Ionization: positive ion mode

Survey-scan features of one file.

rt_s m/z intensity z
715 112.519 1.8e1 -
716 261.211 5.2e1 -
716 143.961 2.7e1 -
716 679.360 2.3e1 -
716 487.120 2.3e1 -
716 130.969 1.8e1 -
716 434.209 3.3e1 -
716 486.110 2.1e1 -
717 337.252 2.0e1 -
717 545.340 5.2e1 -
718 113.968 3.5e1 -
718 489.113 3.1e1 -
718 184.985 2.7e1 -
718 909.389 1.7e1 -
719 141.963 3.6e1 -
719 546.334 1.9e1 1
719 528.370 1.8e1 -
720 331.268 2.3e1 -
720 484.346 3.2e1 -
720 110.022 2.8e1 -
720 703.337 2.4e1 -
721 158.003 2.6e1 -
721 112.522 2.0e1 -
721 468.354 1.9e1 -
721 113.020 1.5e1 -
721 440.331 4.5e1 -
721 140.999 2.5e1 -
722 445.287 4.1e1 -
724 366.301 2.9e1 -
724 130.970 1.8e1 -
724 410.316 2.1e1 -
724 142.995 1.4e1 -
725 130.012 1.5e1 -
726 907.496 1.7e1 -
727 436.252 6.2e1 -
727 113.968 3.3e1 -
727 679.365 2.5e1 -
727 128.956 1.8e1 -
728 139.991 4.4e1 -
728 184.982 2.7e1 -
729 262.135 4.2e1 -
729 145.961 1.4e1 -
729 949.540 2.3e1 -
730 580.245 3.2e1 -
730 276.618 2.9e1 -
730 296.127 2.5e1 -
730 591.215 1.9e1 -
730 524.253 3.8e1 -
730 525.258 2.5e1 -
731 298.126 1.4e1 -
731 337.255 2.3e1 -
731 545.333 2.0e1 -
732 597.250 4.4e1 -
732 263.226 2.2e1 -
732 112.520 1.9e1 -
733 539.276 1.9e1 -
733 165.985 1.5e1 -
733 141.978 3.3e1 -
734 544.296 3.1e1 -
734 412.184 2.6e1 -
734 240.091 1.9e1 -
734 553.240 1.5e1 -
735 184.980 3.1e1 -
735 261.209 2.1e1 -
735 295.207 2.9e1 -
736 115.967 2.3e1 -
736 679.346 2.0e1 -
736 455.192 1.7e1 -
737 415.200 3.9e1 -
737 101.076 1.5e1 -
738 143.962 3.6e1 -
739 186.960 2.9e1 -
740 158.002 3.0e1 -
740 115.971 2.6e1 -
740 141.986 1.8e1 -
740 241.873 1.7e1 -
741 184.984 3.3e1 -
741 113.967 2.9e1 -
741 110.021 2.8e1 -
742 111.523 3.3e1 -
742 703.334 2.1e1 -
743 130.009 1.7e1 -
743 101.075 1.7e1 -
744 139.990 4.8e1 -
744 112.521 2.0e1 -
744 140.993 2.9e1 -
744 128.953 1.5e1 -
744 223.983 1.4e1 -
745 143.963 3.6e1 -
746 433.209 2.2e1 -
746 158.961 4.6e1 -
747 115.965 2.6e1 -
747 223.978 1.5e1 -
747 415.194 1.7e1 -
749 112.517 2.6e1 -
749 539.272 3.7e1 -
750 113.967 3.3e1 -
750 115.969 2.3e1 -
750 355.260 1.9e1 -
751 141.963 3.4e1 -
751 544.298 2.7e1 -
751 154.968 1.5e1 -
752 113.018 2.9e1 -
753 128.952 2.0e1 -
753 142.992 1.4e1 -
754 158.958 3.7e1 -
755 149.021 4.3e1 -
755 301.126 3.3e1 -
755 223.982 1.7e1 -
755 279.150 1.5e1 -
756 158.003 1.9e1 -
757 113.969 3.4e1 -
757 145.952 1.6e1 -
758 112.519 2.7e1 -
758 158.958 3.5e1 -
758 243.875 1.8e1 -
761 115.968 2.9e1 -
762 546.280 7.0e1 1
763 140.996 2.7e1 -
764 223.988 1.6e1 -
764 158.961 3.8e1 -
764 141.961 3.1e1 -
765 143.961 4.3e1 -
765 303.673 4.1e1 -
766 241.876 1.5e1 -
766 588.325 7.1e1 -
767 128.953 1.6e1 -
767 111.523 4.5e1 -
767 243.876 1.7e1 -
768 335.233 3.2e1 -
770 165.984 2.0e1 -
772 111.524 4.2e1 -
772 143.963 3.7e1 -
772 158.002 1.9e1 -
773 145.951 2.0e1 -
773 813.372 1.4e1 -
775 510.256 5.4e1 -
775 813.398 1.5e1 -
775 473.234 6.3e1 -
775 141.986 2.6e1 -
775 269.166 1.5e1 -
776 491.244 8.2e1 -
776 565.169 5.2e1 -
776 563.162 2.8e1 -
776 243.874 2.4e1 -
776 562.159 1.6e1 -
777 473.121 2.5e1 -
779 334.293 2.7e1 -
779 492.249 2.3e1 -
779 111.525 3.6e1 -
780 812.401 3.5e1 -
780 743.414 2.7e1 -
780 719.292 2.6e1 -
780 464.689 1.9e1 -
780 466.188 8.0e1 -
780 749.356 3.0e1 -
780 622.314 2.9e1 1
780 467.680 1.4e1 -
781 335.241 7.0e1 -
781 897.424 5.8e1 -
781 271.074 4.6e1 -
781 115.970 2.8e1 -
781 829.371 2.7e1 -
781 855.433 2.2e1 -
781 303.670 1.6e1 -
781 588.318 5.3e1 -
781 466.683 3.8e1 -
781 154.968 1.9e1 -
782 901.902 3.1e1 -
782 141.957 2.3e1 -
784 143.963 4.0e1 -
784 165.986 1.8e1 -
784 223.982 1.9e1 -
784 634.387 1.8e1 -
785 158.002 1.7e1 -
786 141.983 2.9e1 -
786 634.401 1.9e1 -
786 145.954 1.5e1 -
786 110.021 2.4e1 -
786 144.986 1.4e1 -
787 742.415 6.5e1 -
787 693.396 4.2e1 -
787 927.358 2.5e1 -
787 467.188 2.2e1 -
787 590.373 2.1e1 -
787 335.133 3.0e1 -
787 660.319 1.5e1 -
788 335.237 4.5e1 -
788 158.959 2.6e1 -
788 423.247 1.7e1 -
788 113.966 1.7e1 -
788 335.246 5.2e1 -
789 892.458 1.7e1 -
792 492.136 2.6e1 -
792 141.954 1.5e1 -
792 113.970 2.4e1 -
792 593.041 2.1e1 -
792 486.350 1.4e1 -
793 493.136 4.7e1 -
793 507.297 2.1e1 -
